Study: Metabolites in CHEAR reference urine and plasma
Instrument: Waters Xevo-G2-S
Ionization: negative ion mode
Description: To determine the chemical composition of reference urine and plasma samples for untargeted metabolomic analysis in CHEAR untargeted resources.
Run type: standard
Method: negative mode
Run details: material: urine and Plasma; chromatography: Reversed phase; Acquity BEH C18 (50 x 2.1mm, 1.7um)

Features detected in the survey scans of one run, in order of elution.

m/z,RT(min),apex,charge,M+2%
338.986,6.72,1.7e3,-,-
405.000,6.73,2.0e3,-,-
154.978,6.73,1.9e3,-,-
228.992,6.73,1.7e3,-,-
300.995,6.73,1.6e3,-,-
242.988,6.73,1.6e3,-,-
231.931,6.73,1.5e3,-,-
476.785,6.75,2.0e3,-,-
322.989,6.75,1.5e3,-,-
218.991,6.75,1.5e3,-,-
304.997,6.75,1.4e3,-,-
207.922,6.77,1.8e3,-,-
266.988,6.77,1.5e3,-,-
433.013,6.77,1.5e3,-,-
296.993,6.77,1.4e3,-,-
326.834,6.79,3.6e3,-,-
296.822,6.79,2.8e3,-,-
488.761,6.79,2.8e3,-,-
308.997,6.79,1.8e3,-,-
264.991,6.79,1.7e3,-,-
308.865,6.80,2.6e3,-,-
486.759,6.80,2.3e3,-,-
191.928,6.80,1.8e3,-,-
387.001,6.80,1.8e3,-,-
490.995,6.80,1.6e3,-,-
560.708,6.80,1.5e3,-,-
483.012,6.80,1.5e3,-,-
334.988,6.80,1.5e3,-,-
194.909,6.80,1.4e3,-,-
154.974,6.82,2.1e3,-,-
356.987,6.82,2.0e3,-,-
307.860,6.82,1.9e3,-,-
562.699,6.82,1.9e3,-,-
292.990,6.82,1.7e3,-,-
373.006,6.82,1.5e3,-,-
376.990,6.82,1.4e3,-,-
455.013,6.82,1.4e3,-,-
170.872,6.82,1.4e3,-,-
106.044,6.82,1.4e3,-,-
560.683,6.84,2.2e3,-,-
184.948,6.84,1.7e3,-,-
134.864,6.84,1.6e3,-,-
412.991,6.84,1.5e3,-,-
394.992,6.84,1.4e3,-,-
276.992,6.86,1.6e3,-,-
268.989,6.86,1.5e3,-,-
554.728,6.88,3.7e3,-,-
264.994,6.88,2.0e3,-,-
136.985,6.88,1.8e3,-,-
144.942,6.89,1.6e3,-,-
240.911,6.91,1.9e3,-,-
560.672,6.91,1.8e3,-,-
484.779,6.91,1.5e3,-,-
313.006,6.91,1.4e3,-,-
145.935,6.93,1.7e3,-,-
430.994,6.93,1.6e3,-,-
488.748,6.93,1.4e3,-,-
415.009,6.94,1.4e3,-,-
228.980,6.96,2.2e3,-,-
304.992,6.96,1.7e3,-,-
250.993,6.98,1.4e3,-,-
465.004,6.98,1.4e3,-,-
298.823,6.98,1.4e3,-,-
324.986,6.98,1.4e3,-,-
220.984,6.98,1.4e3,-,-
350.991,6.99,1.9e3,-,-
264.878,6.99,1.7e3,-,-
334.866,6.99,1.6e3,-,-
401.007,6.99,1.5e3,-,-
120.056,6.99,1.5e3,-,-
248.855,6.99,1.5e3,-,-
184.950,7.01,2.9e3,-,-
256.955,7.01,2.7e3,-,-
473.003,7.01,1.7e3,-,-
416.767,7.01,1.6e3,-,-
404.990,7.01,1.6e3,-,-
344.984,7.01,1.5e3,-,-
296.997,7.01,1.4e3,-,-
419.007,7.01,1.4e3,-,-
170.987,7.01,1.4e3,-,-
306.997,7.03,2.2e3,-,-
405.016,7.03,1.5e3,-,-
197.890,7.03,1.4e3,-,-
184.965,7.03,1.4e3,-,-
326.834,7.04,3.3e3,-,-
230.958,7.04,2.9e3,-,-
391.009,7.04,1.8e3,-,-
461.004,7.04,1.6e3,-,-
342.979,7.04,1.4e3,-,-
170.869,7.06,1.7e3,-,-
332.994,7.06,1.6e3,-,-
194.902,7.06,1.5e3,-,-
226.921,7.08,1.9e3,-,-
218.988,7.08,1.8e3,-,-
130.966,7.08,1.8e3,-,-
130.042,7.08,1.6e3,-,-
388.993,7.08,1.5e3,-,-
393.001,7.08,1.5e3,-,-
259.003,7.08,1.4e3,-,-
373.006,7.09,1.8e3,-,-
182.896,7.09,1.5e3,-,-
314.988,7.09,1.5e3,-,-
324.998,7.11,1.8e3,-,-
348.996,7.11,1.7e3,-,-
316.994,7.11,1.4e3,-,-
288.989,7.11,1.4e3,-,-
466.814,7.13,3.8e3,-,-
228.984,7.13,3.2e3,-,-
230.954,7.13,3.1e3,-,-
343.000,7.13,2.1e3,-,-
341.001,7.13,2.0e3,-,-
276.897,7.13,1.9e3,-,-
390.995,7.13,1.6e3,-,-
326.993,7.13,1.6e3,-,-
371.003,7.13,1.5e3,-,-
483.006,7.15,1.7e3,-,-
242.984,7.15,1.4e3,-,-
152.907,7.17,1.6e3,-,-
374.994,7.18,2.2e3,-,-
120.059,7.18,1.9e3,-,-
265.002,7.18,1.5e3,-,-
228.980,7.20,2.0e3,-,-
374.988,7.20,1.6e3,-,-
326.837,7.22,2.5e3,-,-
228.994,7.22,1.9e3,-,-
182.928,7.24,1.9e3,-,-
240.910,7.24,1.7e3,-,-
473.006,7.24,1.4e3,-,-
136.912,7.25,1.7e3,-,-
152.978,7.25,1.5e3,-,-
397.005,7.25,1.4e3,-,-
491.000,7.27,1.6e3,-,-
357.000,7.27,1.5e3,-,-
252.986,7.27,1.5e3,-,-
353.007,7.27,1.4e3,-,-
240.991,7.27,1.4e3,-,-
308.994,7.29,2.2e3,-,-
455.006,7.29,1.9e3,-,-
338.851,7.29,1.8e3,-,-
305.001,7.29,1.5e3,-,-
182.917,7.30,2.8e3,-,-
345.004,7.30,1.8e3,-,-
194.908,7.32,2.0e3,-,-
210.949,7.32,1.9e3,-,-
444.999,7.32,1.6e3,-,-
306.992,7.32,1.5e3,-,-
344.002,7.34,2.4e3,-,-
145.931,7.34,1.8e3,-,-
266.986,7.34,1.8e3,-,-
587.015,7.34,1.6e3,-,-
354.994,7.34,1.4e3,-,-
323.002,7.35,2.1e3,-,-
406.996,7.35,1.6e3,-,-
287.002,7.35,1.5e3,-,-
96.945,7.35,1.4e3,-,-
471.004,7.35,1.4e3,-,-
230.952,7.37,2.4e3,-,-
192.990,7.37,1.6e3,-,-
210.954,7.37,1.5e3,-,-
343.002,7.37,1.4e3,-,-
298.985,7.37,1.4e3,-,-
180.899,7.39,3.3e3,-,-
242.988,7.39,2.0e3,-,-
449.005,7.39,1.5e3,-,-
231.929,7.39,1.5e3,-,-
352.986,7.39,1.4e3,-,-
78.959,7.40,2.1e3,-,-
326.845,7.40,2.0e3,-,-
391.006,7.40,1.9e3,-,-
388.999,7.40,1.5e3,-,-
272.998,7.40,1.5e3,-,-
481.002,7.40,1.4e3,-,-
230.957,7.42,3.7e3,-,-
264.993,7.42,2.1e3,-,-
291.001,7.42,1.9e3,-,-
296.999,7.42,1.6e3,-,-
386.991,7.42,1.4e3,-,-
320.873,7.44,1.5e3,-,-
170.988,7.44,1.4e3,-,-
191.019,7.46,2.2e3,-,-
320.894,7.46,1.6e3,-,-
365.005,7.46,1.4e3,-,-
341.006,7.48,1.6e3,-,-
318.996,7.48,1.4e3,-,-
145.928,7.49,1.5e3,-,-
256.955,7.51,2.6e3,-,-
248.855,7.51,2.0e3,-,-
368.990,7.51,1.8e3,-,-
383.010,7.51,1.4e3,-,-
134.865,7.53,2.1e3,-,-
435.003,7.53,1.7e3,-,-
152.978,7.53,1.7e3,-,-
259.006,7.53,1.4e3,-,-
373.016,7.53,1.4e3,-,-
309.003,7.53,1.4e3,-,-
442.995,7.53,1.4e3,-,-
130.042,7.53,1.4e3,-,-
228.975,7.54,1.5e3,-,-
356.983,7.54,1.4e3,-,-
491.011,7.54,1.4e3,-,-
145.932,7.56,1.6e3,-,-
286.998,7.56,1.6e3,-,-
376.987,7.56,1.4e3,-,-
109.041,7.58,1.9e3,-,-
334.992,7.58,1.9e3,-,-
300.999,7.58,1.6e3,-,-
304.980,7.58,1.4e3,-,-
437.019,7.58,1.4e3,-,-
350.988,7.58,1.4e3,-,-
317.008,7.58,1.4e3,-,-
344.996,7.59,1.9e3,-,-
247.002,7.59,1.8e3,-,-
320.880,7.59,1.6e3,-,-
372.991,7.59,1.6e3,-,-
515.011,7.59,1.5e3,-,-
338.995,7.61,2.5e3,-,-
184.957,7.61,1.8e3,-,-
264.984,7.61,1.7e3,-,-
357.013,7.61,1.6e3,-,-
252.997,7.61,1.5e3,-,-
284.994,7.63,1.8e3,-,-
318.997,7.63,1.5e3,-,-
344.986,7.63,1.4e3,-,-
226.997,7.65,2.0e3,-,-
322.999,7.65,1.7e3,-,-
170.988,7.65,1.7e3,-,-
368.984,7.65,1.5e3,-,-
351.006,7.65,1.5e3,-,-
154.972,7.66,1.8e3,-,-
316.992,7.66,1.5e3,-,-
228.959,7.70,1.7e3,-,-
120.056,7.70,1.5e3,-,-
228.987,7.71,2.8e3,-,-
453.011,7.71,1.7e3,-,-
320.890,7.71,1.6e3,-,-
421.004,7.71,1.5e3,-,-
455.024,7.71,1.5e3,-,-
300.989,7.73,1.4e3,-,-
343.993,7.75,3.7e3,-,-
230.956,7.75,3.2e3,-,-
98.956,7.75,1.9e3,-,-
308.998,7.75,1.9e3,-,-
493.001,7.75,1.7e3,-,-
220.986,7.75,1.6e3,-,-
419.002,7.75,1.4e3,-,-
256.954,7.77,2.5e3,-,-
196.876,7.77,2.3e3,-,-
336.865,7.77,1.6e3,-,-
378.985,7.77,1.6e3,-,-
341.010,7.77,1.5e3,-,-
473.012,7.77,1.4e3,-,-
326.845,7.79,1.5e3,-,-
277.000,7.79,1.5e3,-,-
242.987,7.80,1.8e3,-,-
333.001,7.80,1.8e3,-,-
397.015,7.80,1.4e3,-,-
357.001,7.80,1.4e3,-,-
338.989,7.82,2.7e3,-,-
242.983,7.82,1.4e3,-,-
322.989,7.84,1.8e3,-,-
507.005,7.84,1.4e3,-,-
228.990,7.85,1.8e3,-,-
266.986,7.85,1.4e3,-,-
184.948,7.87,2.5e3,-,-
362.879,7.87,1.7e3,-,-
351.009,7.87,1.5e3,-,-
286.999,7.87,1.4e3,-,-
182.922,7.89,3.5e3,-,-
302.990,7.89,1.8e3,-,-
300.993,7.89,1.7e3,-,-
132.867,7.89,1.7e3,-,-
356.989,7.90,1.9e3,-,-
231.931,7.90,1.9e3,-,-
254.984,7.90,1.5e3,-,-
230.979,7.90,1.4e3,-,-
194.900,7.90,1.4e3,-,-
192.992,7.90,1.4e3,-,-
187.943,7.92,2.5e3,-,-
218.990,7.92,1.9e3,-,-
354.987,7.92,1.5e3,-,-
184.960,7.92,1.4e3,-,-
314.990,7.94,2.0e3,-,-
145.930,7.94,1.9e3,-,-
359.002,7.94,1.8e3,-,-
152.905,7.94,1.8e3,-,-
282.994,7.94,1.5e3,-,-
237.891,7.94,1.4e3,-,-
326.990,7.94,1.4e3,-,-
178.979,7.95,3.7e3,-,-
252.995,7.95,1.8e3,-,-
136.984,7.95,1.8e3,-,-
473.009,7.95,1.6e3,-,-
228.984,7.97,2.2e3,-,-
320.888,7.97,1.6e3,-,-
278.995,7.97,1.5e3,-,-
180.929,7.99,2.2e3,-,-
340.993,7.99,1.9e3,-,-
